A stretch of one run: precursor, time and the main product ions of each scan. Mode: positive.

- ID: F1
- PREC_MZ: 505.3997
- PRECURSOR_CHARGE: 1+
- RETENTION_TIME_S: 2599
m/z (Th)  Intensity
===================
497.190   0.847
496.079   0.362
488.446   0.404
486.921   0.350
477.190   0.118
474.997   0.490
469.488   1.000
461.039   0.197
459.521   0.088
458.228   0.102
449.347   0.276
447.319   0.164
446.385   0.060
445.652   0.365
442.275   0.111
441.655   0.132
439.681   0.187
429.188   0.218
411.339   0.078
407.457   0.102
381.414   0.076
365.768   0.066
361.259   0.158
355.229   0.069
337.292   0.077
329.402   0.092
319.362   0.088
296.290   0.053
245.172   0.170
232.824   0.051
226.096   0.110
221.933   0.095
210.052   0.077
191.198   0.146
147.174   0.136
136.958   0.150

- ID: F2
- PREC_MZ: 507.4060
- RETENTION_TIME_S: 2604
m/z (Th)  Intensity
===================
495.476   0.145
491.825   0.154
490.573   0.106
477.474   0.716
475.311   0.164
471.533   0.355
465.455   0.218
462.808   0.387
457.540   0.138
449.508   0.125
448.449   0.312
447.374   1.000
445.696   0.111
408.439   0.114
395.281   0.210
379.974   0.248
377.361   0.251
371.289   0.173
363.703   0.475
346.165   0.158
337.340   0.149
317.360   0.106
295.202   0.135
271.165   0.279
259.173   0.131
253.106   0.153
243.091   0.213
241.033   0.191
225.048   0.210
210.195   0.124
191.177   0.107
189.090   0.211
173.200   0.106
153.146   0.134
123.067   0.126
113.038   0.148

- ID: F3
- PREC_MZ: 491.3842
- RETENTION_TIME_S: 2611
m/z (Th)  Intensity
===================
483.413   0.104
482.166   0.194
474.379   0.112
473.551   1.000
463.554   0.039
459.400   0.036
446.454   0.258
445.475   0.114
434.183   0.044
433.430   0.120
431.307   0.181
416.271   0.048
406.294   0.045
403.254   0.043
400.327   0.068
396.415   0.035
378.432   0.054
365.278   0.039
347.323   0.048
331.198   0.089
329.192   0.040
323.304   0.070
286.179   0.041
270.287   0.135
269.098   0.067
228.040   0.042
217.203   0.050
211.146   0.076
191.124   0.075
189.048   0.033
187.150   0.044
161.054   0.064

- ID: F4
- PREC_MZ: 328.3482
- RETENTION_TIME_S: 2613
m/z (Th)  Intensity
===================
311.317   0.705
310.336   0.926
293.325   0.165
283.208   0.196
269.299   0.074
267.768   0.295
255.189   0.077
253.111   1.000
252.132   0.156
251.096   0.585
224.275   0.058
221.260   0.161
219.228   0.115
201.244   0.063
177.023   0.089
176.073   0.073
174.997   0.271
172.194   0.229
171.102   0.087
166.138   0.109
161.194   0.189
146.142   0.035
125.100   0.200
121.019   0.045

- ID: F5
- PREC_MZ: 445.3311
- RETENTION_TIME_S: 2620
m/z (Th)  Intensity
===================
436.872   0.049
429.064   1.000
427.448   0.625
409.480   0.036
387.366   0.034
341.201   0.042
307.161   0.436
305.266   0.059
289.223   0.446
287.122   0.190
286.315   0.050
273.145   0.030
141.071   0.368
139.085   0.637
132.175   0.035
99.081    0.063
85.004    0.132

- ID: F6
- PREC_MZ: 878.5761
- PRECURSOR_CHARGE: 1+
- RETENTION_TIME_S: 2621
m/z (Th)  Intensity
===================
860.626   0.172
843.660   0.034
843.021   0.050
827.003   0.090
819.666   0.070
818.604   0.242
815.518   0.032
796.800   0.116
793.759   0.224
791.441   1.000
749.606   0.094
735.706   0.038
699.169   0.134
698.367   0.326
690.851   0.138
679.513   0.084
675.606   0.070
653.291   0.129
649.624   0.046
623.427   0.395
611.663   0.094
594.484   0.135
550.253   0.227
545.257   0.293
464.313   0.070
431.337   0.141
326.365   0.156
287.010   0.300
269.163   0.141
184.026   0.285

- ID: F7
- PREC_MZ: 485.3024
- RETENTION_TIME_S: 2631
m/z (Th)  Intensity
===================
475.273   0.140
469.423   0.068
468.445   0.395
467.483   1.000
453.423   0.077
449.158   0.038
444.282   0.049
442.827   0.048
441.781   0.060
439.534   0.103
438.696   0.034
431.437   0.076
427.680   0.082
425.475   0.420
400.110   0.071
396.323   0.067
394.715   0.040
387.824   0.107
374.153   0.065
373.424   0.055
372.335   0.062
368.258   0.051
367.343   0.056
365.106   0.056
359.178   0.067
315.301   0.046
313.343   0.093
305.196   0.102
293.344   0.038
291.257   0.063
289.270   0.052
271.304   0.030
204.005   0.043
151.077   0.048
145.115   0.036
133.013   0.059

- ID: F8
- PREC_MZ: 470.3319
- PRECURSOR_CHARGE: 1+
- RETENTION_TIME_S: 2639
m/z (Th)  Intensity
===================
462.686   0.127
457.404   0.033
454.488   0.135
453.514   0.272
437.377   0.033
436.448   0.041
415.354   0.093
411.301   0.062
396.488   0.032
390.406   0.059
359.296   0.042
341.171   0.042
331.317   0.095
330.255   1.000
329.313   0.482
316.244   0.051
271.312   0.170
270.317   0.064
256.098   0.051
234.816   0.097
216.955   0.048
170.953   0.041

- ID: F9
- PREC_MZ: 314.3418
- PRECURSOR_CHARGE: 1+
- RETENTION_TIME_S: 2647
m/z (Th)  Intensity
===================
297.907   0.215
297.195   1.000
285.109   0.193
272.233   0.355
268.294   0.202
257.279   0.275
254.977   0.297
254.157   0.567
239.776   0.090
225.179   0.089
217.908   0.157
217.029   0.146
205.066   0.102
171.127   0.056
154.999   0.080
137.067   0.070

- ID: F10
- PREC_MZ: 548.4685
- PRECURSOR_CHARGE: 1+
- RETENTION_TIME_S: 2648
m/z (Th)  Intensity
===================
540.534   0.051
532.447   0.047
531.512   0.612
530.499   1.000
513.355   0.112
504.386   0.086
503.503   0.092
492.467   0.061
490.389   0.130
489.201   0.266
488.272   0.194
484.654   0.106
471.207   0.094
463.123   0.127
452.364   0.040
448.987   0.055
447.463   0.034
434.457   0.036
423.391   0.074
385.227   0.050
383.307   0.179
361.219   0.050
345.343   0.056
313.307   0.186
312.275   0.033
305.236   0.057
282.322   0.104
270.303   0.178
267.087   0.048
257.322   0.070
253.167   0.092
250.086   0.041
237.179   0.126
210.207   0.045
197.019   0.040
155.028   0.075

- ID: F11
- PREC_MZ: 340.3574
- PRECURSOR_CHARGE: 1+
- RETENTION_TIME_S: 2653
m/z (Th)  Intensity
===================
323.396   0.605
322.245   1.000
313.343   0.063
306.175   0.292
298.109   0.129
295.300   0.045
294.263   0.094
280.060   0.426
278.315   0.068
274.325   0.129
235.118   0.061
219.084   0.076
210.244   0.214
198.098   0.041
152.090   0.094
124.093   0.099
99.088    0.113

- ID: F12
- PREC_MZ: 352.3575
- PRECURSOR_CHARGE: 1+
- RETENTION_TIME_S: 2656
m/z (Th)  Intensity
===================
334.202   0.536
323.337   0.068
321.375   0.739
316.224   0.103
310.304   0.278
303.351   1.000
296.324   0.650
293.173   0.135
253.119   0.109
252.157   0.071
249.195   0.033
240.295   0.649
226.148   0.396
221.148   0.146
220.177   0.067
219.250   0.112
212.249   0.224
198.237   0.389
184.205   0.204
177.084   0.044
163.159   0.053
156.180   0.034
151.179   0.067
149.126   0.085
142.154   0.086
138.065   0.040
133.043   0.095
128.086   0.293
125.117   0.131
115.989   0.042
113.028   0.117
107.123   0.051
95.110    0.264
81.070    0.102

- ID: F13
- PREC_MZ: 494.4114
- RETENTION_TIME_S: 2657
m/z (Th)  Intensity
===================
477.536   0.080
476.440   0.148
449.392   1.000
448.393   0.186
447.532   0.039

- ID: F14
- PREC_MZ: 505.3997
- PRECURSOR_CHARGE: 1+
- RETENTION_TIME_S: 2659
m/z (Th)  Intensity
===================
499.572   0.306
490.359   0.090
488.580   0.211
486.834   1.000
454.216   0.111
449.354   0.792
446.317   0.299
443.687   0.667
442.370   0.291
431.415   0.491
427.148   0.087
413.047   0.153
405.701   0.435
403.249   0.244
382.460   0.175
364.369   0.516
325.349   0.379
284.778   0.294
281.286   0.203
279.263   0.373
261.120   0.118
157.150   0.330
153.032   0.119

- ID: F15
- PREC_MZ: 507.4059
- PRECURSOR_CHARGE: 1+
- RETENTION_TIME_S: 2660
m/z (Th)  Intensity
===================
490.504   0.217
489.451   1.000
472.434   0.050
471.482   0.042
462.736   0.056
461.540   0.083
451.425   0.039
448.515   0.056
447.501   0.118
419.446   0.033
409.411   0.038
349.323   0.043
347.285   0.043
331.103   0.031
271.099   0.212
253.140   0.097
243.039   0.038
225.061   0.063
221.087   0.039
157.088   0.043

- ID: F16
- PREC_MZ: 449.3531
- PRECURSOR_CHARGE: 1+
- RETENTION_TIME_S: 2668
m/z (Th)  Intensity
===================
431.472   0.119
309.249   0.571
308.262   0.509
307.178   0.133
291.198   0.836
290.157   0.810
289.071   0.331
150.059   0.046
149.007   0.080
143.084   0.192
142.090   0.787
141.084   1.000
100.059   0.149
99.029    0.280
86.079    0.166
85.038    0.412

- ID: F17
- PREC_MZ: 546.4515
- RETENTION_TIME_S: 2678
m/z (Th)  Intensity
===================
529.613   1.000
528.615   0.285
524.267   0.068
502.499   0.041
501.570   0.035
469.730   0.069
462.437   0.068
454.540   0.031
451.119   0.129
447.534   0.434
446.758   0.112
436.836   0.034
413.360   0.065
409.224   0.035
407.476   0.030
325.340   0.036
309.331   0.031
263.861   0.039
247.272   0.030

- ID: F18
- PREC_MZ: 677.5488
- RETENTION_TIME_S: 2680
m/z (Th)  Intensity
===================
186.078   0.129
185.077   0.281
184.073   1.000
125.000   0.031

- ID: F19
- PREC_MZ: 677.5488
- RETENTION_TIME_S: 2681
m/z (Th)  Intensity
===================
659.625   0.159
186.014   0.157
185.003   0.298
184.016   1.000

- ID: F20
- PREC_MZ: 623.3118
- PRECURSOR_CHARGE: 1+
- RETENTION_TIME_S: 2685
m/z (Th)  Intensity
===================
615.124   0.068
606.387   1.000
605.729   0.338
604.958   0.085
567.401   0.033
353.274   0.036
321.971   0.692
267.970   0.037
267.204   0.866
249.278   0.041

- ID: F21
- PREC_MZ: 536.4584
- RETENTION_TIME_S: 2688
m/z (Th)  Intensity
===================
488.220   0.052
426.650   0.058
415.037   0.385
344.978   0.312
341.017   0.105
326.965   0.093
299.061   0.812
281.051   1.000
221.084   0.120
207.236   0.049
184.073   0.093
151.015   0.052
149.045   0.599
147.065   0.121
104.107   0.171

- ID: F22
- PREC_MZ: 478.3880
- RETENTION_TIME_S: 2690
m/z (Th)  Intensity
===================
470.098   0.052
461.451   0.490
460.537   0.232
459.651   0.076
447.444   0.270
443.403   0.037
433.462   1.000
404.683   0.035
359.275   0.034
289.275   0.031

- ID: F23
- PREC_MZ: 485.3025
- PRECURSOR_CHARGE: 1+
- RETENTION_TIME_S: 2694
m/z (Th)  Intensity
===================
476.387   0.298
468.507   0.499
467.553   1.000
466.689   0.139
453.476   0.094
441.393   0.076
440.522   0.161
439.400   0.078
434.498   0.075
427.356   0.045
426.430   0.203
425.418   0.639
424.423   0.095
387.418   0.062
371.370   0.039
359.283   0.239
329.190   0.085
317.342   0.039
307.215   0.040
285.280   0.071
257.174   0.058
245.206   0.064
244.249   0.427
239.168   0.048
230.153   0.040
227.098   0.111
221.212   0.060
205.136   0.059
203.135   0.090
201.232   0.097
197.249   0.050
177.076   0.081
145.026   0.049
140.006   0.077
121.002   0.041
109.135   0.046

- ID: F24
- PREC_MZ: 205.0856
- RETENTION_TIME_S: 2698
m/z (Th)  Intensity
===================
205.089   1.000
188.074   0.233
187.928   0.282
164.922   0.239
163.112   0.293
162.928   0.384
131.903   0.243

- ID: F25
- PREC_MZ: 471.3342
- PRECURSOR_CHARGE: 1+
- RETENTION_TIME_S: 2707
m/z (Th)  Intensity
===================
454.438   0.070
438.836   0.043
428.490   0.070
411.338   0.083
383.354   0.056
382.343   0.041
359.283   0.074
345.075   0.041
331.311   0.151
330.268   1.000
329.232   0.386
271.305   0.167
270.204   0.049
264.805   0.038
247.276   0.050
212.033   0.069

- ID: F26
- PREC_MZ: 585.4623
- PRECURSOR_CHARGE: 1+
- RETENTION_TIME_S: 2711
m/z (Th)  Intensity
===================
573.474   0.059
569.239   0.037
568.576   0.817
567.589   1.000
565.248   0.144
563.874   0.225
563.145   0.032
553.327   0.070
550.597   0.179
549.735   0.109
539.613   0.366
533.703   0.067
529.759   0.114
527.500   0.123
525.437   0.255
523.666   0.068
511.369   0.126
508.708   0.039
479.226   0.042
471.409   0.122
465.347   0.096
427.266   0.852
413.379   0.079
408.655   0.118
357.180   0.104
353.264   0.100
333.186   0.090
326.321   0.124
322.282   0.041
235.205   0.031
226.873   0.060
195.222   0.107
177.064   0.044
175.015   0.049

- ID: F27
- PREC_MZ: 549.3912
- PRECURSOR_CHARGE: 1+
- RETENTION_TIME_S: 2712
m/z (Th)  Intensity
===================
540.804   0.208
533.597   0.042
532.697   0.119
531.660   1.000
530.715   0.172
521.796   0.059
518.467   0.097
503.486   0.079
493.572   0.168
491.348   0.094
489.534   0.304
488.651   0.112
483.944   0.086
442.696   0.035
438.480   0.051
436.711   0.042
433.517   0.044
429.449   0.041
418.820   0.038
409.322   0.036
408.479   0.041
395.482   0.035
363.369   0.059
314.180   0.046
313.312   0.315
307.204   0.088
306.084   0.043
293.290   0.046
282.224   0.044
270.283   0.045
268.920   0.108
239.296   0.145
210.201   0.043
145.058   0.038
140.110   0.056
133.017   0.081

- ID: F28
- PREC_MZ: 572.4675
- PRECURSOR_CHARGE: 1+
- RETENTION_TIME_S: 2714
m/z (Th)  Intensity
===================
563.626   0.633
555.574   0.304
554.566   0.923
552.599   0.081
545.553   0.139
541.422   0.155
537.449   0.345
535.188   0.096
519.166   0.118
516.491   0.114
514.407   0.097
498.572   0.092
487.209   0.136
478.364   0.162
468.693   0.083
467.453   0.158
461.079   0.105
455.372   0.117
442.415   0.211
433.218   0.155
432.195   0.384
425.397   0.224
415.407   0.172
383.426   0.219
367.333   0.086
349.330   0.130
315.372   0.109
306.258   0.086
303.218   1.000
299.256   0.160
294.296   0.080
283.180   0.123
273.293   0.084
261.046   0.203
251.730   0.121
191.200   0.085

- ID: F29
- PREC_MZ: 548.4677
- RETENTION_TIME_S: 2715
m/z (Th)  Intensity
===================
540.167   0.133
531.464   0.447
530.495   1.000
518.654   0.092
512.423   0.081
505.096   0.033
490.695   0.112
488.246   0.057
471.733   0.125
467.426   0.091
457.522   0.039
447.503   0.113
445.935   0.039
437.313   0.161
436.430   0.038
418.512   0.048
401.423   0.039
388.336   0.067
371.355   0.069
348.342   0.058
319.108   0.047
307.196   0.527
306.205   0.933
305.236   0.647
304.249   0.227
270.168   0.053
264.219   0.422
251.280   0.048
237.262   0.105
212.185   0.040
211.147   0.101
206.169   0.037
181.034   0.038
165.082   0.052
163.174   0.057
131.999   0.043

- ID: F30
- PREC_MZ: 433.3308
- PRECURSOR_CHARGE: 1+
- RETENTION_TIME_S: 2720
m/z (Th)  Intensity
===================
415.346   0.334
397.431   0.034
323.004   0.057
320.993   0.079
307.186   0.158
293.276   0.251
289.141   0.861
288.320   0.060
275.082   1.000
148.938   0.497
141.065   0.450
127.083   0.416
99.093    0.134
85.054    0.281

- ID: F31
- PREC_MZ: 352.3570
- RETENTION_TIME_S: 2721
m/z (Th)  Intensity
===================
336.273   1.000
324.391   0.206
317.392   0.131
310.365   0.227
306.269   0.403
292.265   0.098
268.117   0.130
259.105   0.168
256.117   0.272
254.215   0.080
248.194   0.174
212.099   0.289
198.198   0.227
184.056   0.208
161.188   0.118
132.945   0.183
125.055   0.363
111.014   0.404
97.059    0.582
83.094    0.176

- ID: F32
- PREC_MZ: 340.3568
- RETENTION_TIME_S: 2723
m/z (Th)  Intensity
===================
325.030   0.860
284.269   0.251
254.229   0.387
247.199   0.138
223.228   0.218
221.211   0.531
214.185   0.766
209.179   0.175
200.257   0.188
198.900   0.071
186.236   0.918
130.153   1.000
116.156   0.309
97.084    0.119
81.085    0.231
74.087    0.196

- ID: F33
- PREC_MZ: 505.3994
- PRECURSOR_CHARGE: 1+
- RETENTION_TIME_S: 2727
m/z (Th)  Intensity
===================
497.266   0.069
490.525   0.081
488.594   0.467
487.488   1.000
486.214   0.095
470.251   0.399
459.441   0.103
447.497   0.288
445.335   0.036
428.360   0.083
403.440   0.057
401.331   0.096
365.143   0.098
311.354   0.200
305.193   0.081
285.193   0.128
280.877   0.190
252.157   0.222
249.173   0.098
170.080   0.157

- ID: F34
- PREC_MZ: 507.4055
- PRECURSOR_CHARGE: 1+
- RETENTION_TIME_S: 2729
m/z (Th)  Intensity
===================
498.264   0.055
495.422   0.053
490.428   0.207
489.526   1.000
485.868   0.047
476.929   0.089
465.368   0.046
462.362   0.056
461.545   0.117
451.473   0.143
449.180   0.034
448.452   0.164
447.492   0.404
446.798   0.112
422.320   0.040
387.383   0.052
383.430   0.042
376.393   0.042
283.186   0.038
271.096   0.075
267.227   0.094
259.043   0.036
253.157   0.042
243.089   0.136
241.130   0.055
225.088   0.062
223.222   0.035
213.205   0.073
185.093   0.046
170.027   0.040
137.116   0.036

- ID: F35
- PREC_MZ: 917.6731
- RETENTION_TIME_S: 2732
m/z (Th)  Intensity
===================
471.416   0.573
470.415   1.000
469.411   0.503

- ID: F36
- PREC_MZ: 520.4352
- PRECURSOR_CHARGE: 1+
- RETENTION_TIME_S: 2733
m/z (Th)  Intensity
===================
511.745   0.133
503.457   0.859
502.670   0.415
492.487   0.085
478.387   0.058
475.658   0.041
465.394   0.057
460.458   0.075
451.809   0.194
447.458   1.000
433.531   0.084
397.369   0.032
377.280   0.041
348.405   0.041
289.257   0.042
264.285   0.030
125.089   0.035

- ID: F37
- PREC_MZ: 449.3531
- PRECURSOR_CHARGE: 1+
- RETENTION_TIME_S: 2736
m/z (Th)  Intensity
===================
431.507   0.076
309.203   0.190
308.308   0.215
307.194   0.050
291.173   1.000
290.205   0.974
289.217   0.462
150.030   0.045
148.968   0.077
143.074   0.176
142.078   0.662
141.063   0.771
100.058   0.148
99.049    0.217
86.056    0.124
85.066    0.313

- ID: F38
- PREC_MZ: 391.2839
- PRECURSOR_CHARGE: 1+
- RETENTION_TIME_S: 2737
m/z (Th)  Intensity
===================
373.405   0.051
279.165   0.865
261.038   0.139
166.970   0.197
148.973   1.000
113.068   0.242
71.052    0.106

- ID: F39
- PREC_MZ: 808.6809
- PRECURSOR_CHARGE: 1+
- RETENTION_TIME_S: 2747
m/z (Th)  Intensity
===================
790.734   0.239
750.638   0.369
749.512   0.678
724.587   0.080
723.541   0.050
722.721   0.091
721.665   0.147
710.748   0.095
697.586   0.094
685.617   0.033
641.518   0.044
626.656   0.043
625.651   0.127
624.499   0.043
623.577   1.000
603.783   0.050
601.653   0.076
528.219   0.035
469.413   0.792
207.959   0.090
184.069   0.254

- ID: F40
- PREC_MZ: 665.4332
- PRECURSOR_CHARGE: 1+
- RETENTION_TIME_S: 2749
m/z (Th)  Intensity
===================
647.423   1.000
596.310   0.061
591.358   0.516
553.304   0.197
545.323   0.057
542.590   0.083
541.899   0.065
535.297   0.492
497.241   0.231
495.265   0.088
479.232   0.132
314.093   0.072
297.785   0.052
184.074   0.088
155.171   0.068
107.942   0.059
106.084   0.067

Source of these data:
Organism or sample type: Homo sapiens
MS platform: LTQ Orbitrap Velos
Preparation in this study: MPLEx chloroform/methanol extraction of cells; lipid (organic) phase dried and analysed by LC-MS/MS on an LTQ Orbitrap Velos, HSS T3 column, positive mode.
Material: primary lung fibroblasts
Method: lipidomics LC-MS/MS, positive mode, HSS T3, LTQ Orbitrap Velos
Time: 12 h
Treatment: icMERS-CoV infection
Title: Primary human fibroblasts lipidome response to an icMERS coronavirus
